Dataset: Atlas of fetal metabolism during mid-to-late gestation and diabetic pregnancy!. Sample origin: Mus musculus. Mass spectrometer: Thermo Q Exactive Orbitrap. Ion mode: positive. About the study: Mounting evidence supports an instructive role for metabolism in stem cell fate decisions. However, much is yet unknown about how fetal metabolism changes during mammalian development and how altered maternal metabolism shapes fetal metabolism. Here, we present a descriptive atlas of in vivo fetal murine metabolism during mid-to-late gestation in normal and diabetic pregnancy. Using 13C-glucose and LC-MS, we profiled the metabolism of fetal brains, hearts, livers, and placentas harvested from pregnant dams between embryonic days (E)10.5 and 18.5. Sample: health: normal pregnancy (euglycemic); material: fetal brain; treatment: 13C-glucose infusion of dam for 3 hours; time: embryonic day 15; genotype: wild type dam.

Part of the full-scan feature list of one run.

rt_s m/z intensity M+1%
603 156.1282 1.9e4 -
603 116.0343 1.8e4 -
603 519.1770 1.4e4 -
603 313.0631 1.4e4 -
603 224.1276 1.3e4 -
603 264.1584 1.2e4 -
603 118.1002 1.1e4 -
603 171.1714 1.0e4 -
603 282.2205 1.0e4 -
603 112.0506 9.7e3 -
603 118.1201 9.7e3 -
606 309.1644 1.9e5 16
606 669.0766 1.6e5 44
606 613.1767 1.2e5 -
606 194.1171 1.1e5 -
606 250.0501 1.1e5 -
606 238.0372 9.5e4 -
606 147.1124 6.9e4 -
606 613.3233 6.2e4 -
606 146.1648 5.4e4 -
606 291.0814 4.7e4 -
606 212.1152 4.3e4 -
606 613.5575 4.0e4 -
606 612.9779 3.9e4 -
606 657.1215 3.2e4 -
606 484.1147 3.1e4 -
606 212.0539 2.9e4 -
606 284.0519 2.5e4 -
606 917.2472 2.5e4 -
606 218.1494 2.3e4 -
606 320.1078 2.2e4 -
606 754.1750 1.8e4 -
606 624.1420 1.6e4 -
606 617.9470 1.4e4 -
606 394.1879 1.1e4 -
606 170.1283 1.1e4 -
606 180.1015 1.1e4 -
606 114.0550 1.0e4 -
606 370.2325 1.0e4 -
606 284.2939 9.2e3 -
606 128.1068 8.5e3 -
610 919.2323 7.8e4 77
610 308.5875 6.8e4 -
610 651.1106 5.7e4 38
610 930.2219 5.0e4 83
610 824.2439 4.2e4 58
610 212.0778 3.2e4 -
610 968.7210 2.8e4 -
610 70.5705 2.7e4 -
610 176.0912 2.6e4 -
610 153.2876 2.5e4 -
610 979.2104 2.2e4 117
610 632.1311 2.2e4 -
610 307.0276 2.0e4 -
610 244.1898 1.6e4 -
610 171.0529 1.5e4 -
610 439.2095 1.4e4 -
610 164.0913 9.1e3 -
613 537.0971 1.1e5 42
613 355.0176 9.7e4 -
613 104.1183 9.6e4 -
613 590.0874 7.2e4 27
613 746.0954 5.8e4 34
613 382.1990 5.4e4 -
613 372.0440 4.1e4 -
613 556.1362 3.9e4 36
616 612.1254 7.8e4 -
616 188.1151 3.3e4 -
616 375.2224 2.7e4 -
616 184.0472 1.6e4 -
616 376.9995 1.5e4 -
616 467.9950 1.4e4 -
616 171.0880 1.1e4 -
616 81.0451 8.7e3 -
619 263.0864 2.2e5 13
619 273.1468 1.9e5 11
619 104.1102 1.7e5 -
619 104.0782 1.4e5 12
619 733.1054 8.0e4 26
619 301.1512 4.2e4 -
619 204.1469 4.0e4 -
619 300.1907 3.9e4 -
619 203.1186 3.0e4 -
619 755.0872 1.8e4 -
619 749.0773 1.3e4 -
619 118.0725 9.9e3 -
623 104.1344 2.3e5 6
623 104.1107 2.2e5 -
623 711.1240 2.0e5 29
623 104.1119 7.2e4 -
623 249.0709 4.2e4 -
623 245.0760 3.7e4 -
623 206.1515 2.7e4 -
623 203.0721 2.2e4 -
623 202.9965 1.0e4 -
623 100.0395 6.4e3 -
626 248.0755 1.0e5 -
626 105.1042 1.0e5 -
626 142.9382 8.6e4 -
626 137.9828 3.8e4 -
626 148.0964 2.2e4 -
626 198.9427 1.5e4 -
626 244.0227 1.5e4 -
626 148.1135 1.3e4 -
626 397.1013 1.2e4 -
626 340.0265 9.5e3 -
630 104.1360 2.2e5 6
630 104.0798 1.8e5 10
630 104.0969 7.9e4 -
630 104.1140 5.7e4 -
630 104.1001 4.5e4 -
630 176.9610 1.9e4 -
630 164.9200 1.7e4 -
630 182.0840 7.8e3 -
630 193.9876 6.6e3 -
633 626.9014 1.1e4 -
633 76.0398 6.9e3 -
633 204.0860 6.6e3 -
636 547.9698 1.4e5 28
636 506.9565 1.1e5 15
636 523.9699 9.2e4 28
636 117.1022 6.8e4 -
636 506.9421 5.1e4 35
636 528.9397 2.1e4 -
636 264.0526 1.8e4 -
636 569.9517 1.7e4 -
636 541.9800 1.3e4 -
636 561.9670 1.2e4 -
636 604.9191 1.1e4 -
636 447.0394 9.7e3 -
636 397.1636 8.2e3 -
636 175.1072 6.3e3 -
640 484.9738 1.9e5 16
640 212.0112 1.3e5 8
640 265.1108 5.8e4 14
640 505.0104 3.9e4 -
640 466.0118 3.3e4 -
640 564.9964 3.0e4 31
640 212.1387 2.5e4 -
640 507.0166 2.2e4 -
640 506.0136 2.1e4 -
640 524.9540 2.1e4 -
640 254.0861 2.1e4 -
640 563.9473 2.0e4 -
640 310.0073 1.5e4 -
640 522.9306 1.2e4 -
640 256.0929 1.2e4 -
640 252.0438 1.2e4 -
640 270.1802 1.1e4 -
640 171.0533 9.4e3 -
643 213.0703 1.6e5 -
643 297.0557 1.5e5 -
643 212.1261 1.1e5 -
643 193.0338 9.1e4 -
643 296.0966 7.7e4 -
643 214.0737 7.5e4 24
643 409.0483 7.5e4 -
643 299.0621 6.6e4 -
643 298.0590 6.6e4 -
643 256.0292 6.4e4 -
643 407.0416 6.3e4 -
643 408.0449 5.2e4 -
643 147.0284 4.5e4 -
643 250.0371 4.5e4 -
643 224.0756 4.3e4 -
643 410.0515 4.2e4 -
643 606.0821 4.2e4 42
643 195.0407 4.1e4 -
643 194.0371 3.8e4 -
643 298.1032 3.6e4 -
643 300.0652 3.2e4 -
643 175.0233 3.1e4 -
643 297.0999 3.0e4 -
643 257.0328 2.6e4 -
643 698.9683 2.5e4 67
643 205.1291 2.1e4 -
643 149.0352 2.1e4 -
643 363.1384 1.9e4 -
643 299.0531 1.9e4 -
643 148.0317 1.8e4 -
643 225.0792 1.8e4 -
643 226.0822 1.7e4 -
643 299.1065 1.6e4 -
643 609.0925 1.6e4 -
643 235.0031 1.6e4 -
643 139.0022 1.5e4 -
643 313.0330 1.4e4 -
643 196.0440 1.4e4 -
643 301.0685 1.2e4 -
643 238.0914 1.2e4 -
643 215.0047 1.2e4 -
643 126.0217 1.0e4 -
643 152.0557 9.3e3 -
643 301.0597 8.6e3 -
643 200.1276 7.2e3 -
643 365.1452 7.1e3 -
643 122.0599 6.7e3 -
643 216.1226 6.7e3 -
647 230.9894 2.1e5 -
647 212.0144 1.1e5 10
